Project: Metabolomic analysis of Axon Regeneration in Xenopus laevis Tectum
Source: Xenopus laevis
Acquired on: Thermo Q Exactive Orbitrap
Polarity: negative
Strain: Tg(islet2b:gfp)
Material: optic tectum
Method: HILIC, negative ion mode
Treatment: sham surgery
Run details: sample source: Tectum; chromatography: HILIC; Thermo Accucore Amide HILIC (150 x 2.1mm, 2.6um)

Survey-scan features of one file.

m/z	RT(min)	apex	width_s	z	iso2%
205.8392	0.08	1.2e5	6	-	-
190.9279	0.08	5.6e4	5	-	-
116.9274	0.08	3.8e4	4	-	-
209.8334	0.08	3.6e4	5	-	-
123.9010	0.08	3.1e4	5	-	-
227.7935	0.08	2.5e4	5	-	-
178.8147	0.08	1.8e4	6	-	-
235.9260	0.08	1.7e4	5	-	-
189.9310	0.08	1.4e4	6	-	-
173.9255	0.08	1.2e4	7	-	-
163.8461	0.08	7.0e3	8	-	-
225.7955	0.10	1.1e5	5	-	-
307.9609	0.10	3.3e4	5	-	-
305.9634	0.10	3.1e4	6	-	-
187.8605	0.10	2.9e4	6	-	-
189.8575	0.10	1.4e4	6	-	-
146.9377	0.10	1.3e4	7	-	-
176.8166	0.10	1.3e4	5	-	-
215.8682	0.10	1.1e4	8	-	-
117.0183	0.10	5.1e3	40	-	-
210.8837	0.10	4.6e3	26	-	-
98.9478	0.10	4.4e3	12	-	-
138.0046	0.12	1.9e4	5	-	-
118.9914	0.12	4.1e3	13	-	-
82.9706	0.17	6.5e4	4	-	-
68.9944	0.20	5.5e4	6	-	-
159.8686	0.20	3.0e4	4	-	-
248.9733	0.20	1.1e4	12	-	-
337.0815	0.20	6.3e3	6	-	-
296.9817	0.20	4.8e3	19	-	-
139.0010	0.22	1.5e5	6	-	-
187.8605	0.22	1.3e5	4	-	-
157.8715	0.22	1.3e5	5	-	-
189.8576	0.22	9.0e4	5	-	-
381.1605	0.22	9.0e4	15	-	-
221.8003	0.22	8.8e4	4	-	-
186.1031	0.22	8.2e4	6	-	-
214.1347	0.22	8.0e4	15	-	-
209.0677	0.22	7.6e4	24	-	-
157.8703	0.22	7.5e4	5	-	-
391.1894	0.22	6.7e4	6	1	-
200.1189	0.22	6.0e4	9	-	-
191.0000	0.22	5.8e4	6	-	-
173.0844	0.22	4.1e4	4	-	-
345.1837	0.22	3.7e4	6	1	-
180.8990	0.22	3.6e4	4	-	-
138.0046	0.22	3.4e4	15	-	-
135.9700	0.22	2.7e4	4	-	-
211.0648	0.22	2.6e4	17	-	-
224.8034	0.22	2.3e4	9	-	-
176.8167	0.22	1.5e4	12	-	-
260.1407	0.22	1.4e4	6	-	-
232.1091	0.22	1.2e4	15	-	-
226.8012	0.22	1.1e4	15	-	-
387.0783	0.22	9.6e3	15	-	-
318.0874	0.22	8.5e3	8	-	-
279.0560	0.22	7.7e3	12	-	-
252.1088	0.22	6.0e3	15	-	-
433.2358	0.22	5.8e3	3	-	-
224.0772	0.22	5.5e3	18	-	-
315.1160	0.22	5.2e3	4	-	-
329.1316	0.22	5.2e3	15	-	-
518.0748	0.22	4.9e3	12	-	-
287.1516	0.22	4.9e3	19	-	-
288.0878	0.22	4.3e3	16	-	-
167.0047	0.22	4.2e3	24	-	-
91.8757	0.22	4.0e3	27	-	-
126.9349	0.24	4.9e3	10	-	-
131.0353	0.24	4.2e3	13	-	-
254.0122	0.24	4.0e3	7	-	-
105.9593	0.26	6.4e4	6	-	-
196.8109	0.26	2.9e4	4	-	-
121.0033	0.26	1.0e4	15	-	-
445.6757	0.26	8.6e3	14	-	-
165.0074	0.26	3.8e3	18	-	-
308.1717	0.26	3.7e3	14	-	-
139.0010	0.27	1.5e5	10	1	-
82.9707	0.27	9.0e4	5	-	-
180.8780	0.27	1.6e4	7	-	-
437.6878	0.27	1.4e4	6	-	-
368.0843	0.27	6.9e3	20	-	-
243.7552	0.27	5.6e3	22	-	-
138.8592	0.29	6.5e4	5	-	-
128.9586	0.31	2.2e4	10	-	-
171.8313	0.33	8.8e3	30	-	-
146.8910	0.33	6.0e3	7	-	-
157.8715	0.38	1.1e5	9	-	-
164.0041	0.38	6.8e4	4	-	-
305.9635	0.38	6.3e4	9	1	82
186.1031	0.38	6.2e4	12	-	-
123.9010	0.38	5.0e4	7	-	-
191.0000	0.38	4.8e4	8	-	-
135.9700	0.38	3.2e4	10	-	-
107.9927	0.38	3.1e4	7	-	-
173.0844	0.38	2.9e4	14	-	-
256.0496	0.38	2.8e4	5	1	41
172.0832	0.38	2.3e4	16	-	-
258.9849	0.38	2.2e4	15	-	-
172.0911	0.38	1.9e4	14	-	-
220.8140	0.38	1.9e4	15	-	-
218.8169	0.38	1.8e4	14	-	-
126.8800	0.38	1.4e4	4	-	-
197.8025	0.38	1.3e4	14	-	-
214.8796	0.38	9.1e3	6	-	-
127.8963	0.38	7.1e3	16	-	-
423.2075	0.38	7.1e3	15	-	-
219.0903	0.38	6.9e3	6	-	-
277.1308	0.38	6.7e3	27	-	-
197.8893	0.38	6.6e3	14	-	-
263.1152	0.38	6.1e3	5	-	-
222.8112	0.38	6.1e3	10	-	-
130.9915	0.38	5.2e3	16	-	-
232.7638	0.38	5.1e3	10	-	-
240.8553	0.38	4.9e3	18	-	-
100.9036	0.38	4.8e3	12	-	-
238.0930	0.38	4.6e3	14	-	-
117.0196	0.38	4.2e3	22	-	-
182.8100	0.38	4.1e3	10	-	-
139.8960	0.38	4.0e3	28	-	-
395.1762	0.38	3.9e3	15	-	-
237.0993	0.38	3.7e3	15	-	-
207.8364	0.40	1.5e5	4	-	-
190.9280	0.40	1.3e5	4	1	11
193.8151	0.40	1.2e5	10	-	-
138.8592	0.40	1.1e5	10	-	-
189.8575	0.40	1.1e5	5	-	-
170.8702	0.40	8.4e4	4	-	-
255.8222	0.40	7.5e4	4	-	-
180.8990	0.40	7.4e4	5	-	-
180.9724	0.40	7.1e4	3	-	-
128.9586	0.40	6.3e4	3	-	-
158.8459	0.40	6.0e4	4	-	-
209.8334	0.40	4.8e4	4	-	-
148.0065	0.40	4.8e4	20	-	-
172.8672	0.40	4.8e4	5	-	-
248.9605	0.40	4.5e4	4	-	-
105.9593	0.40	4.4e4	8	-	-
196.8109	0.40	4.4e4	14	-	-
129.9748	0.40	3.2e4	4	-	-
166.8325	0.40	3.0e4	5	-	-
142.8957	0.40	3.0e4	6	-	-
146.9377	0.40	2.6e4	3	-	-
178.8149	0.40	2.5e4	5	-	-
182.8961	0.40	2.3e4	4	-	-
383.1575	0.40	2.3e4	5	-	-
191.8546	0.40	2.1e4	4	-	-
309.9587	0.40	2.1e4	8	-	-
316.9482	0.40	2.0e4	4	-	-
102.9556	0.40	1.9e4	4	-	-
235.9260	0.40	1.9e4	5	-	-
186.0014	0.40	1.7e4	13	-	-
189.9311	0.40	1.6e4	4	-	-
196.9465	0.40	1.6e4	5	-	-
264.9347	0.40	1.6e4	5	-	-
325.1847	0.40	1.3e4	4	-	-
185.8651	0.40	1.3e4	9	-	-
144.8940	0.40	1.3e4	18	-	-
197.8131	0.40	1.3e4	6	-	-
215.8682	0.40	1.0e4	5	-	-
128.8771	0.40	9.9e3	4	-	-
332.9223	0.40	9.7e3	6	-	-
249.0994	0.40	9.5e3	4	-	-
244.8068	0.40	8.9e3	29	-	-
469.7130	0.40	8.9e3	8	-	-
179.9022	0.40	8.7e3	17	-	-
225.8971	0.40	8.6e3	5	-	-
188.9326	0.40	8.6e3	10	-	-
195.8153	0.40	8.5e3	8	-	-
238.8582	0.40	8.3e3	5	-	-
384.9359	0.40	7.9e3	7	-	-
174.8643	0.40	7.9e3	4	-	-
326.8302	0.40	7.9e3	4	-	-
258.9161	0.40	7.4e3	19	-	-
248.8871	0.40	7.3e3	19	-	-
146.9651	0.40	7.2e3	3	-	-
199.8095	0.40	7.2e3	14	-	-
209.0614	0.40	7.2e3	31	-	-
159.8444	0.40	7.1e3	5	-	-
197.9628	0.40	7.0e3	5	-	-
316.8015	0.40	7.0e3	5	-	-
194.1029	0.40	7.0e3	5	-	-
311.1690	0.40	6.9e3	5	-	-
238.9316	0.40	6.8e3	6	-	-
222.8296	0.40	6.4e3	9	-	-
108.9345	0.40	6.2e3	5	-	-
152.9246	0.40	6.1e3	20	-	-
171.8704	0.40	6.0e3	13	-	-
179.8413	0.40	5.9e3	8	-	-
131.0353	0.40	5.8e3	4	-	-
236.0807	0.40	5.7e3	9	-	-
318.7985	0.40	5.5e3	4	-	-
273.8274	0.40	5.5e3	9	-	-
159.8779	0.40	5.5e3	13	-	-
288.0881	0.40	4.8e3	27	-	-
115.0026	0.40	4.8e3	13	-	-
471.7098	0.40	4.7e3	10	3	-
258.8192	0.40	4.7e3	16	-	-
306.7726	0.40	4.6e3	7	-	-
264.1357	0.40	4.6e3	24	-	-
504.7114	0.40	4.6e3	19	-	-
400.9096	0.40	4.5e3	13	-	-
409.1916	0.40	4.4e3	8	-	-
309.0667	0.40	4.4e3	28	-	-
194.9239	0.40	4.3e3	21	-	-
228.7986	0.40	4.2e3	6	-	-
191.9285	0.40	4.1e3	10	-	-
173.8283	0.40	3.8e3	18	-	-
267.8483	0.40	3.8e3	10	-	-
154.9228	0.40	3.8e3	20	-	-
210.0711	0.40	3.7e3	25	-	-
162.9816	0.45	1.4e5	14	-	-
84.9894	0.45	1.7e4	12	-	-
172.0840	0.45	1.6e4	6	-	-
197.8124	0.45	1.3e4	10	-	-
168.8747	0.45	3.8e3	26	-	-
164.0041	0.47	5.5e4	9	-	-
105.9593	0.47	3.8e4	9	-	-
135.9701	0.47	3.5e4	9	-	-
159.8680	0.47	2.0e4	5	-	-
125.8992	0.47	1.8e4	16	-	-
136.9089	0.47	1.3e4	7	-	-
308.7697	0.47	4.6e3	16	-	-
224.8267	0.47	4.2e3	21	-	-
158.8700	0.47	4.1e3	12	-	-
408.1795	0.47	4.0e3	20	-	-
172.0917	0.48	1.2e4	10	-	-
132.8636	0.48	5.9e3	10	-	-
172.0934	0.48	4.8e3	10	-	-
135.0038	0.48	3.8e3	14	-	-
158.8460	0.50	4.4e4	6	-	-
82.9529	0.50	1.7e4	21	-	-
118.0135	0.50	7.1e3	6	-	-
336.8592	0.50	6.0e3	10	-	-
92.0058	0.52	9.0e4	5	-	-
107.9927	0.52	4.4e4	4	-	-
102.9557	0.52	1.6e4	5	-	-
104.9527	0.52	6.5e3	15	-	-
84.9499	0.52	6.5e3	12	-	-
265.8512	0.52	5.0e3	18	-	-
162.9816	0.54	1.1e5	15	-	-
112.9869	0.54	1.0e4	5	-	-
187.8606	0.55	1.2e5	5	-	-
193.8151	0.55	1.2e5	3	-	-
257.8195	0.55	8.9e4	4	-	-
180.9725	0.55	5.0e4	9	-	-
128.9586	0.55	4.6e4	8	-	-
186.1032	0.55	4.5e4	5	-	-
441.6817	0.55	4.0e4	9	-	-
439.6846	0.55	3.8e4	14	-	-
137.0082	0.55	3.2e4	5	-	-
259.8165	0.55	3.0e4	9	-	-
443.6788	0.55	2.3e4	10	-	-
231.9316	0.55	2.3e4	15	-	-
116.9275	0.55	1.7e4	15	-	-
172.0834	0.55	1.6e4	7	-	-
224.8033	0.55	1.5e4	4	-	-
264.9347	0.55	1.4e4	6	-	-
161.8491	0.55	1.3e4	5	-	-
179.8397	0.55	9.3e3	17	-	-
118.9298	0.55	8.1e3	5	-	-
119.9459	0.55	8.0e3	8	-	-
163.8462	0.55	7.9e3	16	-	-
177.8442	0.55	7.5e3	6	-	-
467.7159	0.55	7.5e3	15	-	-
211.8306	0.55	6.1e3	10	-	-
245.9474	0.55	5.6e3	7	-	-
249.9423	0.55	4.1e3	13	-	-
115.9196	0.55	3.9e3	10	-	-
267.9532	0.55	3.9e3	22	-	-
132.8707	0.55	3.8e3	14	-	-
87.7156	0.55	3.7e3	9	-	-
178.9037	0.55	3.7e3	13	-	-
136.8616	0.59	1.1e4	4	-	-
112.9869	0.61	8.2e3	6	-	-
112.9876	0.61	4.1e3	9	-	-
172.0822	0.62	8.9e3	6	-	-
142.8957	0.64	2.1e4	4	-	-
298.9432	0.64	2.1e4	10	-	-
164.8354	0.66	1.5e5	8	-	-
136.8610	0.66	1.3e5	6	-	-
139.0010	0.66	1.2e5	7	-	-
187.8605	0.66	1.0e5	6	-	-
138.8592	0.66	8.0e4	6	-	-
123.9010	0.66	4.8e4	9	-	-
257.8194	0.66	4.4e4	8	-	-
255.8222	0.66	4.3e4	8	-	-
186.1031	0.66	4.3e4	6	1	-
307.9610	0.66	4.3e4	7	1	-
381.1605	0.66	4.3e4	9	-	-
180.8990	0.66	4.2e4	7	-	-
214.1346	0.66	4.2e4	10	-	-
305.9635	0.66	4.0e4	8	-	-
191.0000	0.66	3.9e4	10	-	-
170.8701	0.66	3.9e4	8	-	-
200.1189	0.66	3.7e4	10	-	-
158.8459	0.66	3.4e4	8	-	-
68.9944	0.66	3.2e4	8	-	-
159.8686	0.66	3.0e4	9	-	-
138.0046	0.66	2.7e4	9	-	-
172.8672	0.66	2.6e4	7	-	-
135.9700	0.66	2.5e4	4	-	-
173.0844	0.66	2.5e4	10	1	-
227.7936	0.66	2.3e4	8	-	-
125.8992	0.66	2.2e4	7	-	-
178.8149	0.66	1.9e4	8	-	-
128.9585	0.66	1.8e4	4	-	-
82.9529	0.66	1.6e4	8	-	-
197.8025	0.66	1.4e4	4	-	-
231.9316	0.66	1.4e4	8	-	-
176.8167	0.66	1.4e4	9	-	-
383.1575	0.66	1.4e4	8	-	-
116.9274	0.66	1.3e4	7	-	-
125.8981	0.66	1.2e4	27	-	-
186.0014	0.66	1.0e4	6	-	-
166.0038	0.66	8.1e3	9	-	-
246.8050	0.66	7.8e3	10	-	-
214.8797	0.66	7.1e3	7	-	-
197.8009	0.66	5.6e3	6	-	-
199.7995	0.66	5.3e3	5	-	-
181.8602	0.66	5.1e3	9	-	-
181.8368	0.66	4.3e3	8	-	-
312.7314	0.66	4.3e3	9	-	-
314.7293	0.66	4.2e3	6	-	-
219.0904	0.66	3.9e3	7	-	-
182.8961	0.67	1.6e4	7	-	-
256.0496	0.67	1.5e4	9	1	-
102.9556	0.67	1.1e4	5	-	-
126.8800	0.67	8.5e3	7	-	-
196.9465	0.67	6.7e3	7	-	-
258.9161	0.67	5.9e3	7	-	-
445.6756	0.67	5.3e3	9	-	-
275.8243	0.67	5.0e3	8	-	-
128.8770	0.67	4.0e3	9	-	-
180.9724	0.69	3.8e4	6	-	-
128.9585	0.69	3.1e4	5	-	-
248.9606	0.69	2.9e4	5	-	-
129.9748	0.69	1.7e4	6	-	-
316.9482	0.69	1.3e4	6	-	-
264.9346	0.69	9.9e3	6	-	-
384.9357	0.69	5.7e3	7	-	-
332.9223	0.69	5.2e3	7	-	-
238.9316	0.69	3.9e3	7	-	-
139.0010	0.73	8.0e4	3	-	-
138.8592	0.73	4.5e4	3	-	-
164.0040	0.73	4.3e4	5	-	-
439.6845	0.73	2.9e4	4	-	-
441.6815	0.73	2.8e4	4	-	-
105.9593	0.73	2.6e4	4	-	-
220.8140	0.73	2.3e4	12	-	-
218.8169	0.73	1.9e4	20	-	-
135.9700	0.73	1.9e4	5	-	-
197.8025	0.73	1.8e4	4	-	-
87.0022	0.73	1.4e4	4	-	-
197.8029	0.73	1.4e4	8	-	-
259.8165	0.73	1.3e4	8	-	-
506.7078	0.73	7.6e3	10	-	-
224.8033	0.73	6.9e3	3	-	-
92.9268	0.73	6.1e3	12	-	-
508.7049	0.73	3.8e3	13	-	-
160.8416	0.76	1.5e5	4	-	-
411.6531	0.78	5.4e3	9	-	-
200.8050	0.80	3.3e4	12	-	-
195.8152	0.80	1.8e4	13	-	-
139.0010	0.80	1.8e4	5	-	-
195.8065	0.80	1.7e4	10	-	-
195.8056	0.80	1.6e4	24	-	-
166.8323	0.80	1.4e4	4	-	-
413.6502	0.80	8.2e3	7	-	-
199.7995	0.80	7.5e3	8	-	-
195.8166	0.80	6.5e3	9	-	-
504.7113	0.80	5.6e3	15	-	-
415.6471	0.80	5.5e3	7	-	-
199.7996	0.80	5.3e3	4	-	-
245.7523	0.80	4.2e3	22	-	-
180.9724	0.87	2.9e4	8	-	-
248.9606	0.87	2.0e4	8	-	-
311.1691	0.87	1.7e4	8	1	-
159.8444	0.87	1.5e4	6	-	-
129.9748	0.87	1.1e4	8	-	-
265.1482	0.87	1.0e4	7	-	-
339.2002	0.87	9.7e3	8	-	-
102.9556	0.87	8.8e3	5	-	-
116.9275	0.87	8.5e3	6	-	-
169.8732	0.87	8.0e3	7	-	-
235.9261	0.87	7.0e3	9	-	-
221.9027	0.87	5.4e3	6	-	-
231.9316	0.88	1.9e4	7	-	-
325.1846	0.88	1.9e4	8	1	-
138.8592	0.88	7.3e3	8	-	-
80.9736	0.92	1.1e5	9	-	-
164.0039	0.92	5.6e3	5	-	-
162.8422	0.92	4.0e3	7	-	-
190.9280	0.94	3.9e4	8	-	-
180.8991	0.94	2.2e4	8	-	-
187.8604	0.95	9.7e4	8	-	-
189.8575	0.95	6.0e4	9	-	-
137.0082	0.95	1.3e4	6	-	-
107.9927	0.95	1.1e4	15	-	-
230.7662	0.95	6.2e3	10	-	-
162.8418	0.95	4.1e3	14	-	-
